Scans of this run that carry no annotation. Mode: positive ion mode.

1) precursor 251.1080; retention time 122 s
mz,intensity
91.059,18
106.063,15
108.079,12
119.046,10
120.081,27
121.089,22
122.099,31
130.067,13
134.097,20
135.105,19
136.113,86
145.093,26
147.052,11
150.093,16
151.128,11
160.107,10
160.116,26
161.117,12
162.126,54
163.128,12
172.106,13
172.113,11
188.108,23
189.143,12
205.134,100
206.116,27
206.133,13
233.138,12

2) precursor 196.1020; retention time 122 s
mz,intensity
79.058,2
108.082,2
120.077,3
120.082,9
121.090,100
122.095,7
130.066,2
134.096,10
134.107,3
135.107,4
137.094,3
144.080,3
145.088,30
148.114,9
158.094,2
160.113,21
160.122,3
178.124,21
179.127,3

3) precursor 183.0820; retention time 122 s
mz,intensity
68.025,8
77.040,10
83.056,14
94.067,7
97.075,100
97.969,51
97.977,9
98.080,16
98.969,15
100.938,24
108.084,13
110.039,8
115.057,12
121.072,13
123.093,11
124.110,8
124.116,16
131.086,14
135.010,10
137.101,12
137.109,17
137.118,30
138.096,12
140.048,13
156.071,10
157.074,17
166.110,10
168.078,10

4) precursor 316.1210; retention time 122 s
mz,intensity
67.054,7
84.045,7
95.086,8
100.043,6
100.081,9
109.065,58
111.081,17
112.112,9
114.061,15
120.070,7
120.078,7
137.063,17
141.096,9
144.071,10
145.066,10
146.059,8
154.065,8
155.071,100
156.075,15
172.100,18
173.108,8
174.080,8
184.096,9
212.120,7
217.141,8
236.225,7
271.158,9
299.174,8

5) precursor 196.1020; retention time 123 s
mz,intensity
67.061,3
106.066,5
120.080,10
120.090,2
121.090,100
122.086,3
122.098,4
123.091,2
134.098,19
135.103,8
136.075,2
137.099,3
137.106,6
138.091,4
144.081,7
145.090,24
148.113,10
150.092,6
150.103,4
158.089,3
159.103,2
160.107,5
160.115,16
178.124,19

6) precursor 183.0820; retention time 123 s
mz,intensity
68.048,8
79.060,22
83.060,9
83.085,10
84.085,9
87.042,8
89.040,12
94.070,7
95.064,7
96.079,6
97.077,100
97.973,9
109.065,10
109.076,21
110.095,8
120.086,10
123.097,6
124.084,17
125.063,8
126.090,6
127.062,6
137.106,24
143.056,6
156.084,12
157.027,6
168.078,11
168.087,9
169.088,12

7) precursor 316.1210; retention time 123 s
mz,intensity
87.057,14
109.068,59
112.090,8
113.061,7
114.055,18
120.080,8
126.057,18
128.036,13
129.071,7
133.061,20
137.057,9
142.091,9
145.064,10
146.053,12
148.103,7
152.073,10
154.084,20
154.095,7
155.072,100
156.076,18
168.071,9
172.098,13
193.091,7
196.134,7
214.092,16
215.119,8
239.218,8
257.117,10

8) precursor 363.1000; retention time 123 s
mz,intensity
84.084,63
108.049,60
109.083,52
112.050,62
114.054,100
114.063,86
121.085,51
128.050,40
129.069,48
132.086,55
189.091,56
203.131,50
214.142,39
216.117,54
218.118,47
219.114,40
229.105,49
234.157,54
239.124,46
242.113,50
272.074,45
275.186,58
275.215,61
290.215,70
304.146,55
309.085,51
345.177,76
346.155,64

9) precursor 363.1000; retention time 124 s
mz,intensity
84.079,27
103.044,29
114.055,24
124.071,26
134.098,24
134.104,24
137.051,29
137.077,30
145.057,34
157.114,23
162.117,55
169.108,33
174.077,24
174.124,36
177.100,60
184.179,31
215.114,22
218.117,100
231.079,83
245.135,39
247.113,25
248.194,32
252.179,30
258.128,23
262.129,25
304.144,39
320.165,48
349.182,28

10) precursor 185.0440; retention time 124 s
mz,intensity
70.073,17
77.040,6
79.056,8
84.952,6
84.962,7
91.986,11
98.060,9
103.057,13
108.083,10
111.089,6
115.054,9
123.084,12
128.058,13
129.063,6
129.068,7
130.065,100
130.077,18
131.067,15
137.079,7
140.045,13
143.073,7
156.068,6
156.077,13
157.074,6
158.061,61
159.072,12
167.058,16
170.095,8

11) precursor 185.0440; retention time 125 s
mz,intensity
60.049,7
70.070,9
82.038,17
84.050,17
95.087,7
96.082,7
98.064,13
102.036,7
106.064,8
107.073,8
109.070,7
117.055,8
128.050,9
130.066,100
131.045,9
131.065,12
131.073,14
133.077,8
140.106,9
141.053,8
143.063,6
143.082,8
156.062,9
156.070,26
158.063,92
167.061,14
167.071,15
171.107,10

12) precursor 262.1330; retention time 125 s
mz,intensity
84.048,3
84.091,4
96.045,33
97.026,6
98.069,3
99.046,3
103.063,4
112.113,17
115.030,2
115.044,3
126.051,3
126.061,7
134.103,7
144.061,6
144.070,17
145.075,2
146.097,5
147.099,7
162.074,11
162.085,3
173.114,3
178.129,2
190.123,3
200.114,7
219.148,4
226.146,12
244.155,100
245.156,12

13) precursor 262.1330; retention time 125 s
mz,intensity
80.052,3
83.088,5
96.045,44
97.029,8
112.109,4
112.115,11
115.043,7
126.051,4
127.039,5
130.057,9
131.064,7
144.065,9
144.074,8
147.088,3
147.102,5
148.097,3
161.114,8
162.076,5
178.134,3
188.113,3
202.129,3
216.114,4
218.151,4
226.144,21
244.157,100
245.091,3
245.104,5
245.156,16

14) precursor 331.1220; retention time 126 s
mz,intensity
70.065,6
84.044,7
84.050,18
86.097,7
87.054,8
95.049,6
100.111,6
102.056,6
111.083,7
114.056,9
121.103,7
126.095,10
128.081,6
130.053,12
132.074,6
145.056,11
145.065,7
160.072,8
167.079,7
174.116,6
180.098,10
182.104,6
198.112,100
199.116,12
229.125,8
231.118,7
287.114,6
296.176,6

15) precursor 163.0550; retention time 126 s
mz,intensity
77.039,22
79.055,8
81.036,9
91.054,14
94.068,19
105.034,16
105.040,8
106.070,22
107.047,7
108.074,9
108.086,12
117.056,17
118.064,13
118.069,7
120.081,15
121.086,56
121.093,100
122.057,15
122.089,8
131.075,11
134.094,7
134.100,12
136.072,7
147.095,7
148.070,12
148.111,13
150.058,16
163.052,12

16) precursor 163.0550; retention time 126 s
mz,intensity
77.042,32
78.041,6
79.051,6
79.057,6
91.055,15
92.048,6
93.040,6
93.049,5
93.071,13
94.067,13
105.034,7
105.039,9
106.065,22
106.072,15
107.074,13
118.064,6
120.077,8
120.088,28
121.090,100
122.091,6
122.097,4
123.091,6
131.069,7
134.098,6
135.104,13
146.096,6
147.098,13
148.111,8

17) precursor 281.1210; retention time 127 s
mz,intensity
60.081,4
105.071,4
107.049,13
133.065,13
134.060,100
135.063,7
147.044,6
148.076,11
176.071,16
235.145,100
236.148,13

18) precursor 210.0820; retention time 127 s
mz,intensity
106.038,2
106.066,2
120.079,3
121.089,100
122.097,16
131.073,8
136.075,2
146.095,6
148.111,2
164.108,67
165.110,5
174.092,4

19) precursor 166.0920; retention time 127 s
mz,intensity
77.034,5
77.043,16
80.050,3
84.959,11
84.965,11
93.068,10
94.068,5
106.066,20
106.075,5
107.069,7
107.075,7
108.085,8
109.081,8
120.083,61
121.089,29
123.091,5
124.080,7
124.088,9
132.078,12
133.088,20
134.098,3
135.105,5
146.093,5
146.102,4
147.102,3
148.079,6
148.113,100
149.115,9

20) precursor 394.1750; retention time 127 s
mz,intensity
84.047,7
98.058,9
99.026,16
112.036,8
119.014,17
130.050,19
130.056,11
142.126,9
144.020,19
144.049,40
145.065,11
162.062,33
165.115,8
174.099,9
226.146,17
230.043,16
230.054,24
244.155,100
244.176,8
259.110,11
294.954,15
319.103,14
335.113,8
335.151,9
351.182,11
376.195,32
376.212,8
378.158,7

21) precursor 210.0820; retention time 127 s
mz,intensity
120.082,5
121.088,100
122.094,16
131.072,6
131.080,2
136.074,2
146.097,10
148.115,3
164.108,69
165.111,4
174.093,5

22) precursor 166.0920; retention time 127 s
mz,intensity
77.040,23
79.056,9
84.963,46
91.055,23
91.062,8
93.070,25
103.059,8
106.065,55
107.074,8
118.066,14
120.081,95
121.077,10
121.088,30
123.076,9
123.092,8
124.086,9
132.082,18
133.091,11
133.098,10
134.097,8
135.099,10
146.096,18
146.106,9
148.074,12
148.109,96
148.117,100
150.093,18
166.089,9

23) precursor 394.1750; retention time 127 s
mz,intensity
84.044,6
94.063,7
116.017,9
119.017,8
129.064,9
130.058,13
144.012,39
144.049,14
148.119,10
162.057,15
162.068,10
172.046,8
196.074,9
206.051,6
220.139,6
222.092,7
224.105,10
226.143,13
230.042,10
230.056,28
231.004,6
243.112,6
244.158,100
245.155,7
248.066,6
307.206,8
376.202,13
378.150,8

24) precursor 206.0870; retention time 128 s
mz,intensity
85.069,6
95.060,5
107.071,11
118.068,7
121.093,7
122.096,19
125.071,6
127.053,6
131.075,36
132.079,7
133.074,7
133.086,8
137.054,6
144.081,39
145.090,96
146.071,5
146.092,19
146.101,20
146.107,12
158.093,8
158.102,6
160.084,5
160.114,100
160.124,16
161.112,9
163.065,5
178.085,9
188.108,9

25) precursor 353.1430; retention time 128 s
mz,intensity
114.090,44
117.058,25
122.097,48
134.062,27
143.086,61
149.095,29
149.112,32
162.098,41
165.097,28
176.112,100
178.085,41
179.114,29
180.128,29
202.072,24
210.128,31
225.131,44
236.128,57
236.154,28
240.150,26
244.111,28
250.141,47
261.137,37
266.138,26
277.124,32
290.145,24
293.157,44
307.170,28
336.149,63

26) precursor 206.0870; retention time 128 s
mz,intensity
71.079,5
82.034,5
95.058,7
107.066,7
108.080,12
120.086,13
121.088,6
121.093,7
122.100,9
131.073,31
132.080,15
135.091,5
144.079,14
144.086,7
145.089,100
146.095,48
146.107,13
147.099,6
147.108,7
158.093,9
159.104,7
160.113,93
161.113,13
161.118,5
162.094,6
188.108,10
189.111,8
192.104,5

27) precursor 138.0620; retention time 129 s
mz,intensity
67.056,4
77.040,20
78.043,3
79.056,4
80.050,13
81.056,3
81.070,2
91.053,11
92.050,3
93.057,3
93.067,7
93.074,4
94.065,100
94.073,14
95.073,53
96.079,11
96.089,3
104.050,4
105.059,3
108.078,9
108.086,13
108.091,4
109.090,5
110.096,8
120.081,8
122.062,18
123.067,18
136.076,6

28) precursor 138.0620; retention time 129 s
mz,intensity
67.050,5
67.055,6
77.039,36
78.035,5
79.055,5
80.051,27
81.060,6
81.071,10
91.055,21
93.057,8
93.070,22
94.064,100
94.071,22
95.074,92
96.075,6
96.084,28
104.052,5
108.073,5
108.082,37
109.087,13
110.099,23
120.076,5
120.081,10
121.090,7
122.058,10
122.064,8
123.067,23
136.081,15

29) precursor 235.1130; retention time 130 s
mz,intensity
60.082,2
79.051,2
103.056,4
103.063,3
105.071,16
106.063,4
106.070,4
107.049,11
107.058,4
115.053,4
116.050,12
119.049,9
119.060,2
121.089,3
131.050,3
133.053,3
133.065,16
134.060,100
135.062,4
146.064,3
147.045,16
148.074,7
148.084,2
158.061,3
178.086,8

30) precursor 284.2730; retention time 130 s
mz,intensity
81.047,13
100.112,20
110.064,23
110.097,13
114.056,28
134.058,28
134.070,33
135.060,48
135.069,44
136.072,87
137.068,16
137.076,64
147.047,16
148.049,18
149.078,16
149.091,13
164.075,16
166.061,14
177.106,15
181.099,19
182.117,22
226.141,20
236.145,21
237.156,40
238.140,22
238.151,100
239.195,13
248.138,14

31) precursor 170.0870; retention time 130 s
mz,intensity
77.040,18
82.067,17
84.084,15
86.022,10
91.055,23
91.061,24
93.067,23
94.066,26
94.073,12
95.052,100
96.058,17
96.081,40
108.081,43
110.096,15
111.084,49
112.078,79
113.062,14
113.081,14
119.075,13
124.114,18
128.106,13
134.094,10
134.102,15
137.087,10
144.082,25
146.089,12
152.106,24
156.082,13

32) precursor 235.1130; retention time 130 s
mz,intensity
77.042,2
79.060,3
91.056,3
103.058,7
105.072,21
106.064,4
106.070,5
107.050,14
116.050,14
116.060,3
117.061,3
119.049,7
131.051,9
133.052,4
133.065,11
134.060,100
135.047,3
135.067,4
147.046,19
148.078,5
178.088,3
190.128,2

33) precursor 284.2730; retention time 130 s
mz,intensity
96.082,9
105.071,12
109.061,14
124.082,15
131.087,9
132.068,12
134.058,47
134.068,32
135.062,28
136.070,22
136.078,18
137.070,17
159.093,9
167.088,10
177.081,10
178.085,12
180.098,10
180.112,15
181.095,16
181.107,9
182.115,19
186.121,10
207.116,16
225.120,21
236.146,50
238.155,100
241.137,15
266.147,9

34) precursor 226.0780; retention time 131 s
mz,intensity
84.045,3
95.054,4
100.084,3
108.083,8
111.043,4
114.073,4
117.071,4
123.080,3
123.092,7
124.082,5
130.054,5
136.077,5
137.084,75
138.085,7
138.093,5
147.066,4
149.096,4
151.106,4
152.075,3
160.112,3
162.114,4
163.132,4
164.106,7
180.102,100
181.106,15
190.086,5
190.128,6
209.142,4

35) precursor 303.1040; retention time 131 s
mz,intensity
88.988,8
91.056,12
97.068,17
100.077,100
107.091,27
114.056,12
116.069,12
116.084,10
120.079,8
125.103,9
129.073,9
132.078,9
135.119,9
142.088,8
150.057,9
153.099,13
156.086,18
157.144,9
182.091,12
201.120,17
202.054,11
203.012,8
213.100,8
215.079,8
239.137,9
245.105,12
266.104,9
286.117,8

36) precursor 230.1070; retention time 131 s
mz,intensity
81.073,11
93.074,7
95.073,12
105.071,6
107.088,6
109.102,8
110.097,100
111.075,7
111.083,18
112.075,11
112.080,8
115.070,7
115.862,6
123.081,78
123.092,12
127.045,8
135.081,15
143.077,8
144.085,7
153.088,12
154.085,13
154.095,11
171.103,11
173.091,11
185.073,8
195.107,17
212.123,21
212.138,11

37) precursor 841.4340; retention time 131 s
mz,intensity
208.089,3
241.139,3
281.150,99
282.143,4
282.157,3
435.251,5
502.223,3
507.148,2
561.293,100
561.324,12
562.282,10
562.302,15
566.160,2
577.266,2
613.231,3
698.813,2
841.429,8

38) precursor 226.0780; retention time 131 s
mz,intensity
79.057,7
84.047,6
94.067,5
97.063,5
106.064,5
109.074,11
109.080,6
110.099,6
111.082,5
115.049,6
122.097,7
123.089,7
124.078,5
125.104,6
134.094,4
136.080,4
137.085,100
138.088,13
154.061,6
162.092,11
162.125,7
164.104,10
164.116,5
169.080,6
180.102,89
181.105,6
190.085,5
209.132,10

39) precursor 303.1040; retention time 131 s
mz,intensity
79.054,13
86.099,13
91.061,12
97.063,14
98.060,18
100.077,100
107.060,12
108.087,12
112.076,22
129.095,12
130.092,15
134.068,13
136.077,20
142.060,15
142.080,17
143.060,15
144.082,18
145.064,18
152.103,16
162.113,13
164.105,15
172.117,13
175.065,18
185.057,11
192.101,12
201.103,19
202.064,16
206.086,30

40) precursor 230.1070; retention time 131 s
mz,intensity
86.066,7
91.063,7
94.066,16
97.063,8
105.072,10
107.085,24
109.099,7
109.105,11
110.096,100
110.105,21
111.076,8
111.082,11
117.067,6
121.092,10
123.080,65
123.092,9
125.094,14
128.077,10
131.079,8
135.078,6
135.088,6
149.104,10
150.101,6
153.098,7
154.084,7
177.092,9
185.067,8
212.127,30

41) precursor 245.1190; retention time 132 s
mz,intensity
77.039,4
79.051,5
79.056,6
81.072,39
83.061,2
84.045,60
84.052,9
85.031,5
85.047,2
98.097,100
99.098,4
102.057,3
116.079,2
116.105,12
116.112,20
117.109,2
130.050,22
130.058,6
174.095,4
182.110,3
182.119,10
209.128,2
210.111,4
210.121,3
228.132,3

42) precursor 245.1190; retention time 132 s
mz,intensity
77.038,2
79.055,6
81.070,24
84.045,78
85.029,3
98.097,100
99.083,2
99.098,4
102.055,5
116.107,34
130.050,33
142.053,2
174.091,3
182.117,12
210.114,11
227.140,2
228.127,4

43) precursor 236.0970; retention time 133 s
mz,intensity
107.075,13
107.086,7
108.080,11
117.056,14
121.085,8
121.098,10
122.096,9
132.087,10
133.087,17
135.112,7
136.074,8
146.097,8
148.112,13
150.102,7
151.062,11
160.085,8
160.110,13
162.137,10
174.128,8
176.106,16
176.146,8
178.085,100
178.097,21
179.095,11
190.121,12
190.136,10
192.148,8
218.118,8

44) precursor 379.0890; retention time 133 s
mz,intensity
82.068,6
84.046,13
111.046,100
122.028,71
125.046,7
129.053,15
129.063,13
130.050,11
130.058,13
133.028,13
134.033,6
146.025,8
161.028,28
174.027,10
176.128,8
186.062,11
188.037,21
188.053,6
194.079,7
197.112,8
214.051,11
230.135,7
232.059,10
233.053,7
233.072,6
234.071,7
339.023,7
363.164,8

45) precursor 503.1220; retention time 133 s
mz,intensity
146.043,6
188.039,6
221.074,6
233.065,6
235.075,6
236.053,8
236.063,8
253.080,7
259.093,8
267.079,11
293.061,100
293.126,11
294.067,9
295.077,6
310.085,86
311.070,32
312.110,8
339.067,26
340.062,6
356.091,25
357.075,30
357.104,8
358.090,7
374.099,7
374.115,15
375.097,6
377.083,8
440.115,6

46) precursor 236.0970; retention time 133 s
mz,intensity
79.063,6
80.051,6
106.066,9
107.069,9
108.081,7
118.069,14
120.085,20
121.088,7
121.094,8
122.094,10
122.101,12
130.052,6
132.082,10
134.089,8
134.098,12
135.103,8
143.071,10
148.110,9
148.116,8
151.064,33
152.066,6
162.127,14
163.132,7
176.108,14
178.087,100
190.121,15
218.123,10
218.155,7

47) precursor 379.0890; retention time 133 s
mz,intensity
104.999,9
111.041,37
111.047,100
122.027,74
122.034,24
125.042,10
129.051,14
129.057,33
130.052,17
133.032,25
136.079,12
147.018,8
161.027,13
174.026,8
186.054,11
188.037,23
194.128,22
214.054,15
232.066,26
232.075,9
233.026,10
233.073,10
234.053,10
250.071,9
250.083,12
275.234,10
298.080,8
333.152,11

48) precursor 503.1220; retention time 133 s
mz,intensity
148.044,6
195.070,5
196.052,7
197.137,5
208.066,6
235.071,12
236.053,7
259.073,9
267.085,9
273.114,7
293.060,97
293.073,19
294.060,10
310.088,100
311.072,12
311.086,9
328.098,13
339.067,39
340.070,6
356.092,45
357.071,13
357.089,11
374.106,36
423.086,11
440.117,8
468.113,8
485.143,18
486.117,5

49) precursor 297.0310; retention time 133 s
mz,intensity
70.064,15
78.968,53
84.045,100
87.062,18
112.074,16
120.010,45
120.021,31
121.085,15
124.117,16
130.045,19
130.053,16
130.068,17
132.086,21
139.098,17
146.098,16
150.991,33
169.002,18
182.098,17
183.110,16
189.105,15
192.101,16
201.098,18
208.128,16
218.136,15
222.075,26
238.114,18
239.115,20
279.139,28

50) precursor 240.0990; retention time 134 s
mz,intensity
79.061,19
81.071,16
109.002,17
110.069,25
110.101,19
119.091,24
121.094,22
122.090,19
123.080,21
124.078,20
125.102,25
125.110,100
133.079,20
133.088,49
133.097,17
150.090,31
151.122,94
152.112,24
159.115,16
160.113,25
176.108,81
178.127,22
181.100,22
194.131,20
205.140,18
223.106,50
223.141,26
226.118,16

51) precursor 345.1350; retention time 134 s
mz,intensity
65.045,19
91.054,40
117.067,26
118.066,78
119.045,29
120.079,24
120.087,26
122.076,21
123.046,21
123.080,100
131.080,19
132.066,31
136.073,46
139.074,21
146.103,21
147.046,49
159.091,21
160.072,52
161.097,28
194.119,61
194.130,29
196.047,21
214.116,23
229.088,24
246.090,21
315.191,24
327.156,27
327.166,24

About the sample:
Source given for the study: cover crops
Preparation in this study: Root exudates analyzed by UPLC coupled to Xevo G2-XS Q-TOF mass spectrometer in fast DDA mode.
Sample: material: root exudate
Dataset: CoverCrop RootExudates LCMS/MS DDA
Keywords: cover crops
MassIVE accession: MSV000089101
